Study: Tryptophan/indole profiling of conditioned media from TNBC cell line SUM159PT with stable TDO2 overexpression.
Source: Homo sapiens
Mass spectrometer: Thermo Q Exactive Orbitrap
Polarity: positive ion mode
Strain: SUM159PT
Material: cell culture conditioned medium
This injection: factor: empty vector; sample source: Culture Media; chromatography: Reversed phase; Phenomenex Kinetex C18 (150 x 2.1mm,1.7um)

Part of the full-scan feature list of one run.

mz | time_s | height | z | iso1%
135.992 | 247 | 2.6e5 | - | -
301.473 | 247 | 2.6e5 | 2 | 21
172.996 | 247 | 1.2e5 | - | -
258.886 | 247 | 1.1e5 | - | -
371.445 | 247 | 9.7e4 | - | -
188.997 | 247 | 9.4e4 | - | -
369.460 | 247 | 6.8e4 | - | -
129.954 | 247 | 6.6e4 | - | -
322.488 | 247 | 5.8e4 | - | -
95.060 | 247 | 4.1e4 | - | -
245.993 | 247 | 3.8e4 | - | -
354.932 | 247 | 3.3e4 | - | -
103.131 | 247 | 3.3e4 | - | -
153.127 | 247 | 3.0e4 | - | -
191.978 | 247 | 2.9e4 | - | -
126.955 | 247 | 1.7e5 | - | -
167.982 | 247 | 1.2e5 | - | -
187.960 | 247 | 8.8e4 | - | -
109.989 | 247 | 7.6e4 | - | -
294.862 | 247 | 7.4e4 | - | -
235.932 | 247 | 7.1e4 | - | -
357.951 | 247 | 5.6e4 | - | -
607.922 | 247 | 5.3e4 | - | -
127.023 | 247 | 5.1e4 | - | -
197.992 | 247 | 3.5e5 | - | -
96.961 | 247 | 2.7e5 | - | -
72.937 | 247 | 1.8e5 | - | -
225.987 | 247 | 1.1e5 | - | -
161.003 | 247 | 1.1e5 | - | -
189.997 | 247 | 9.1e4 | - | -
348.946 | 247 | 6.7e4 | - | -
82.014 | 247 | 6.7e4 | - | -
303.058 | 247 | 5.7e4 | - | -
113.518 | 247 | 4.8e4 | - | -
149.966 | 247 | 4.5e4 | - | -
227.011 | 247 | 4.1e4 | - | -
159.083 | 247 | 4.1e4 | - | -
126.536 | 247 | 3.7e4 | - | -
144.065 | 247 | 3.2e4 | - | -
127.967 | 248 | 2.8e5 | - | -
371.949 | 248 | 8.2e4 | - | -
213.435 | 248 | 6.5e4 | - | -
256.445 | 248 | 5.7e4 | - | -
197.001 | 248 | 5.5e4 | - | -
141.051 | 248 | 5.3e4 | - | -
175.491 | 248 | 4.4e4 | - | -
160.965 | 248 | 4.3e4 | - | -
83.067 | 248 | 4.3e4 | - | -
172.993 | 248 | 4.1e4 | - | -
147.970 | 248 | 1.6e5 | - | -
189.959 | 248 | 9.6e4 | - | -
163.998 | 248 | 7.9e4 | - | -
257.944 | 248 | 7.2e4 | - | -
350.932 | 248 | 6.6e4 | - | -
191.992 | 248 | 5.7e4 | - | -
185.989 | 248 | 4.0e4 | - | -
202.029 | 248 | 3.4e4 | - | -
162.002 | 248 | 9.8e4 | - | -
125.972 | 249 | 4.6e4 | - | -
83.517 | 249 | 2.9e4 | - | -
83.063 | 249 | 1.9e5 | - | -
159.962 | 249 | 9.3e4 | - | -
236.930 | 249 | 4.9e5 | - | -
112.956 | 249 | 7.8e4 | - | -
112.985 | 250 | 4.8e4 | - | -
179.990 | 250 | 3.9e4 | - | -
351.435 | 250 | 3.7e4 | - | -
169.122 | 250 | 3.7e4 | - | -
115.095 | 250 | 3.3e4 | - | -
234.947 | 250 | 3.0e4 | - | -
98.517 | 250 | 3.5e4 | - | -
90.507 | 250 | 4.8e5 | - | -
156.966 | 250 | 3.1e5 | - | -
169.997 | 250 | 1.9e5 | - | -
277.965 | 250 | 1.5e5 | - | -
98.509 | 250 | 1.4e5 | - | -
155.974 | 250 | 1.3e5 | - | -
276.896 | 250 | 1.1e5 | - | -
217.998 | 250 | 1.1e5 | - | -
307.405 | 250 | 7.0e4 | - | -
237.431 | 250 | 6.8e4 | - | -
199.978 | 250 | 5.4e4 | - | -
115.017 | 250 | 4.6e4 | - | -
199.997 | 250 | 4.4e4 | - | -
191.996 | 250 | 4.3e4 | - | -
180.159 | 250 | 4.3e4 | - | -
176.953 | 250 | 4.1e4 | - | -
127.075 | 250 | 3.8e4 | - | -
316.914 | 250 | 3.6e4 | - | -
149.956 | 250 | 3.3e4 | - | -
139.075 | 250 | 3.2e4 | - | -
88.968 | 250 | 3.1e4 | - | -
161.050 | 250 | 3.0e4 | - | -
242.982 | 250 | 3.0e4 | - | -
199.180 | 250 | 2.8e4 | - | -
175.119 | 250 | 2.7e4 | - | -
110.016 | 251 | 3.0e5 | - | -
94.546 | 251 | 2.0e5 | - | -
249.970 | 251 | 6.2e4 | - | -
89.002 | 251 | 3.6e4 | - | -
134.045 | 251 | 3.6e4 | - | -
77.043 | 251 | 3.4e4 | - | -
68.993 | 251 | 3.8e5 | - | -
89.504 | 251 | 6.5e4 | - | -
121.971 | 251 | 4.2e4 | - | -
127.023 | 251 | 3.4e4 | - | -
181.993 | 251 | 3.2e4 | - | -
146.038 | 251 | 2.1e4 | - | -
236.938 | 251 | 2.1e5 | - | -
204.967 | 251 | 1.7e5 | - | -
98.509 | 251 | 1.3e5 | - | -
145.929 | 251 | 5.9e4 | - | -
94.065 | 251 | 3.6e4 | - | -
70.958 | 251 | 3.6e4 | - | -
111.055 | 251 | 3.6e4 | - | -
91.024 | 251 | 3.5e4 | - | -
190.003 | 251 | 3.0e4 | - | -
360.904 | 252 | 3.6e4 | - | -
295.896 | 252 | 3.7e4 | - | -
83.517 | 252 | 3.0e4 | - | -
267.901 | 253 | 4.7e4 | - | -
275.888 | 253 | 4.4e4 | - | -
139.998 | 253 | 3.3e4 | - | -
144.066 | 253 | 2.7e4 | - | -
304.891 | 253 | 1.8e5 | - | -
182.993 | 253 | 5.7e4 | - | -
155.000 | 253 | 4.3e4 | - | -
208.943 | 253 | 3.4e4 | - | -
199.997 | 253 | 3.3e4 | - | -
217.954 | 253 | 3.1e4 | - | -
128.971 | 253 | 5.7e4 | - | -
89.002 | 253 | 3.7e4 | - | -
172.152 | 253 | 2.6e4 | - | -
195.123 | 253 | 2.5e4 | - | -
96.515 | 254 | 2.9e4 | - | -
318.886 | 255 | 2.3e4 | - | -
98.517 | 255 | 5.4e4 | - | -
151.950 | 255 | 4.3e4 | - | -
99.515 | 255 | 3.3e4 | - | -
70.958 | 255 | 2.4e4 | - | -
127.075 | 256 | 3.3e4 | - | -
142.967 | 256 | 2.7e4 | - | -
68.993 | 256 | 3.1e5 | - | -
98.508 | 256 | 1.5e5 | - | -
113.960 | 256 | 1.1e5 | - | -
158.954 | 256 | 4.5e4 | - | -
77.001 | 256 | 3.7e4 | - | -
184.485 | 256 | 3.3e4 | - | -
157.086 | 256 | 3.3e4 | - | -
191.956 | 256 | 3.1e4 | - | -
88.968 | 256 | 3.0e4 | - | -
125.096 | 256 | 2.8e4 | - | -
143.034 | 256 | 2.8e4 | - | -
171.005 | 256 | 2.4e4 | - | -
100.014 | 256 | 8.2e4 | - | -
238.927 | 256 | 2.9e4 | - | -
115.964 | 257 | 5.4e5 | - | -
202.029 | 257 | 3.9e4 | - | -
114.558 | 257 | 3.7e4 | - | -
85.028 | 257 | 2.6e4 | - | -
124.041 | 257 | 4.3e4 | - | -
100.957 | 257 | 2.5e4 | - | -
234.947 | 258 | 3.4e4 | - | -
271.916 | 258 | 2.9e4 | - | -
81.520 | 258 | 5.7e5 | - | -
101.509 | 258 | 7.6e4 | - | -
127.075 | 258 | 3.7e4 | - | -
89.504 | 258 | 3.3e4 | - | -
259.894 | 258 | 2.9e4 | - | -
155.001 | 258 | 2.4e4 | - | -
110.026 | 259 | 5.7e4 | - | -
101.011 | 259 | 2.0e4 | - | -
77.999 | 259 | 5.3e5 | - | -
110.016 | 259 | 1.8e5 | - | -
113.969 | 259 | 3.9e4 | - | -
138.980 | 259 | 3.1e4 | - | -
137.964 | 259 | 2.8e4 | - | -
158.081 | 259 | 2.5e4 | - | -
126.102 | 259 | 9.5e4 | - | -
83.063 | 259 | 8.4e4 | - | -
182.992 | 259 | 5.1e4 | - | -
128.118 | 259 | 4.5e4 | - | -
115.968 | 259 | 3.0e4 | - | -
102.037 | 259 | 2.7e4 | - | -
67.996 | 259 | 2.7e4 | - | -
158.968 | 259 | 2.6e4 | - | -
208.943 | 259 | 2.4e4 | - | -
128.107 | 259 | 2.1e4 | - | -
110.016 | 260 | 1.7e5 | - | -
113.960 | 260 | 9.2e4 | - | -
83.058 | 260 | 7.2e4 | - | -
143.959 | 260 | 6.1e4 | - | -
124.041 | 260 | 5.1e4 | - | -
135.970 | 260 | 3.5e4 | - | -
350.932 | 260 | 2.9e4 | - | -
318.886 | 260 | 2.9e4 | - | -
86.084 | 260 | 2.6e4 | - | -
191.001 | 260 | 2.2e4 | - | -
113.107 | 260 | 2.3e4 | - | -
85.028 | 261 | 2.2e4 | - | -
88.968 | 261 | 2.9e4 | - | -
85.040 | 262 | 1.9e4 | - | -
124.977 | 262 | 1.7e4 | - | -
202.029 | 262 | 1.6e4 | - | -
115.964 | 262 | 4.4e5 | - | -
113.960 | 262 | 9.5e4 | - | -
113.960 | 262 | 8.3e4 | - | -
150.027 | 262 | 1.9e4 | - | -
225.015 | 262 | 1.8e4 | - | -
189.980 | 262 | 1.8e4 | - | -
101.011 | 263 | 3.1e4 | - | -
289.966 | 263 | 3.1e4 | - | -
140.011 | 263 | 2.2e4 | - | -
127.112 | 263 | 2.2e4 | - | -
127.979 | 263 | 2.1e4 | - | -
83.064 | 264 | 3.0e4 | - | -
89.002 | 264 | 2.9e4 | - | -
101.011 | 264 | 2.8e4 | - | -
184.485 | 264 | 2.3e4 | - | -
124.041 | 264 | 3.7e4 | - | -
133.975 | 265 | 8.5e4 | - | -
112.520 | 265 | 5.5e4 | - | -
100.932 | 265 | 4.5e4 | - | -
130.977 | 265 | 4.1e4 | - | -
78.999 | 265 | 4.0e4 | - | -
127.075 | 265 | 4.0e4 | - | -
91.024 | 265 | 3.5e4 | - | -
160.972 | 265 | 3.5e4 | - | -
103.131 | 265 | 2.7e4 | - | -
147.970 | 265 | 2.0e4 | - | -
110.017 | 265 | 7.3e4 | - | -
104.107 | 265 | 2.1e4 | - | -
122.547 | 266 | 4.5e5 | - | -
110.016 | 266 | 1.1e5 | - | -
123.049 | 266 | 3.7e4 | - | -
160.972 | 266 | 3.5e4 | - | -
114.558 | 266 | 2.6e4 | - | -
195.122 | 266 | 2.2e4 | - | -
194.021 | 266 | 2.2e4 | - | -
173.117 | 266 | 1.9e4 | - | -
141.953 | 266 | 3.3e4 | - | -
119.957 | 266 | 2.9e4 | - | -
158.954 | 266 | 2.6e4 | - | -
104.512 | 266 | 2.0e4 | - | -
125.964 | 266 | 5.7e4 | - | -
101.012 | 266 | 3.1e4 | - | -
113.960 | 267 | 8.5e4 | - | -
128.107 | 267 | 2.9e4 | - | -
228.007 | 267 | 2.2e4 | - | -
127.979 | 267 | 2.0e4 | - | -
179.990 | 267 | 1.9e4 | - | -
113.968 | 268 | 8.2e4 | - | -
351.436 | 268 | 2.8e4 | - | -
197.153 | 268 | 2.2e4 | - | -
87.004 | 268 | 3.1e5 | - | -
114.971 | 268 | 2.0e5 | - | -
129.979 | 268 | 1.1e5 | - | -
105.520 | 268 | 1.0e5 | - | -
142.959 | 268 | 7.1e4 | - | -
182.993 | 268 | 5.1e4 | - | -
193.930 | 268 | 4.6e4 | - | -
182.978 | 268 | 4.4e4 | - | -
173.001 | 268 | 3.4e4 | - | -
168.998 | 268 | 3.1e4 | - | -
141.964 | 268 | 2.5e4 | - | -
183.138 | 268 | 2.3e4 | - | -
101.528 | 268 | 2.2e4 | - | -
215.983 | 268 | 2.0e4 | - | -
125.972 | 268 | 2.4e4 | - | -
271.916 | 268 | 2.1e4 | - | -
150.027 | 268 | 2.0e4 | - | -
86.006 | 269 | 2.2e4 | - | -
142.962 | 269 | 1.0e5 | - | -
132.975 | 269 | 5.3e4 | - | -
115.028 | 269 | 2.9e4 | - | -
82.022 | 269 | 2.8e4 | - | -
123.049 | 269 | 2.6e4 | - | -
195.138 | 269 | 2.6e4 | - | -
145.954 | 269 | 2.5e4 | - | -
149.966 | 269 | 2.4e4 | - | -
259.894 | 269 | 1.8e4 | - | -
170.985 | 269 | 1.6e5 | - | -
86.506 | 269 | 2.6e4 | - | -
174.957 | 269 | 2.4e4 | - | -
201.008 | 269 | 2.4e4 | - | -
195.123 | 270 | 2.4e4 | - | -
113.107 | 270 | 2.1e4 | - | -
184.485 | 271 | 2.3e4 | - | -
120.015 | 271 | 2.1e4 | - | -
165.091 | 271 | 1.9e4 | - | -
127.075 | 272 | 4.7e4 | - | -
143.034 | 272 | 2.0e4 | - | -
101.011 | 272 | 1.9e4 | - | -
138.066 | 272 | 1.9e4 | - | -
113.096 | 272 | 1.8e4 | - | -
211.940 | 272 | 2.1e4 | - | -
187.964 | 272 | 1.9e4 | - | -
149.940 | 273 | 1.9e5 | - | -
160.972 | 273 | 4.2e4 | - | -
177.980 | 273 | 2.9e4 | - | -
145.929 | 273 | 2.2e4 | - | -
166.981 | 273 | 2.2e4 | - | -
146.081 | 273 | 2.0e4 | - | -
133.061 | 273 | 1.8e4 | - | -
191.001 | 273 | 1.7e4 | - | -
115.964 | 273 | 3.3e5 | - | -
139.963 | 273 | 2.1e5 | - | -
151.937 | 273 | 6.4e4 | - | -
127.075 | 273 | 4.2e4 | - | -
360.904 | 273 | 2.6e4 | - | -
174.957 | 273 | 2.6e4 | - | -
127.979 | 273 | 2.3e4 | - | -
187.133 | 273 | 1.9e4 | - | -
90.091 | 273 | 1.9e4 | - | -
175.119 | 273 | 1.8e4 | - | -
119.957 | 273 | 1.8e4 | - | -
137.964 | 273 | 1.8e4 | - | -
107.085 | 274 | 1.6e4 | - | -
113.960 | 275 | 5.3e4 | - | -
112.520 | 275 | 4.1e4 | - | -
331.915 | 275 | 2.4e4 | - | -
112.076 | 275 | 2.3e4 | - | -
81.014 | 275 | 2.2e4 | - | -
115.979 | 275 | 2.1e4 | - | -
125.972 | 275 | 2.0e4 | - | -
141.964 | 275 | 2.2e4 | - | -
86.084 | 275 | 1.6e4 | - | -
88.525 | 275 | 1.8e4 | - | -
159.965 | 276 | 5.1e4 | - | -
136.022 | 276 | 2.5e4 | - | -
235.932 | 276 | 1.5e4 | - | -
93.070 | 276 | 1.5e4 | - | -
78.999 | 276 | 2.0e4 | - | -
88.004 | 276 | 1.7e4 | - | -
225.987 | 276 | 1.7e4 | - | -
294.862 | 276 | 1.5e4 | - | -
228.232 | 277 | 1.9e4 | - | -
139.050 | 277 | 5.4e4 | - | -
90.008 | 277 | 4.1e4 | - | -
154.996 | 277 | 3.0e4 | - | -
86.506 | 277 | 2.4e4 | - | -
269.210 | 277 | 2.1e4 | - | -
192.990 | 277 | 1.9e4 | - | -
122.547 | 278 | 3.0e5 | - | -
182.993 | 278 | 3.6e4 | - | -
123.049 | 278 | 3.1e4 | - | -
91.058 | 278 | 1.9e4 | - | -
133.061 | 278 | 1.5e4 | - | -
157.974 | 279 | 9.8e4 | - | -
159.965 | 279 | 6.4e4 | - | -
158.972 | 279 | 4.9e4 | - | -
110.016 | 279 | 3.9e4 | - | -
121.971 | 279 | 1.9e4 | - | -
142.991 | 279 | 1.8e4 | - | -
92.071 | 279 | 1.8e4 | - | -
113.107 | 279 | 1.6e4 | - | -
228.232 | 279 | 2.0e4 | - | -
141.964 | 280 | 2.7e4 | - | -
89.940 | 280 | 1.4e4 | - | -
159.965 | 280 | 5.3e4 | - | -
108.958 | 280 | 4.8e4 | - | -
90.948 | 280 | 4.6e4 | - | -
154.985 | 280 | 2.1e4 | - | -
226.954 | 280 | 2.0e4 | - | -
131.970 | 280 | 1.9e4 | - | -
174.034 | 280 | 1.8e4 | - | -
158.968 | 280 | 1.6e4 | - | -
227.011 | 280 | 1.5e4 | - | -
268.103 | 280 | 1.5e4 | - | -
139.050 | 280 | 7.5e4 | - | -
182.978 | 280 | 3.0e4 | - | -
185.023 | 280 | 1.9e4 | - | -
160.969 | 281 | 3.3e4 | - | -
187.964 | 281 | 2.3e4 | - | -
145.954 | 281 | 2.1e4 | - | -
78.999 | 281 | 2.1e4 | - | -
102.532 | 281 | 1.9e4 | - | -
156.102 | 281 | 1.8e4 | - | -
112.956 | 281 | 1.7e4 | - | -
201.008 | 281 | 1.7e4 | - | -
113.023 | 281 | 1.4e4 | - | -
153.956 | 282 | 4.4e4 | - | -
360.904 | 282 | 1.8e4 | - | -
145.929 | 282 | 1.8e4 | - | -
101.035 | 282 | 1.4e4 | - | -
163.115 | 282 | 1.3e4 | - | -
110.522 | 283 | 3.0e5 | - | -
139.050 | 283 | 9.2e4 | - | -
118.943 | 283 | 8.3e4 | - | -
136.953 | 283 | 6.0e4 | - | -
181.951 | 283 | 2.2e4 | - | -
83.022 | 283 | 1.9e4 | - | -
101.011 | 283 | 1.5e4 | - | -
86.006 | 283 | 1.5e4 | - | -
133.061 | 284 | 1.5e4 | - | -
82.022 | 284 | 1.4e4 | - | -
166.943 | 285 | 1.8e4 | - | -
174.957 | 285 | 1.6e4 | - | -
142.991 | 285 | 1.6e4 | - | -
170.977 | 285 | 1.6e4 | - | -
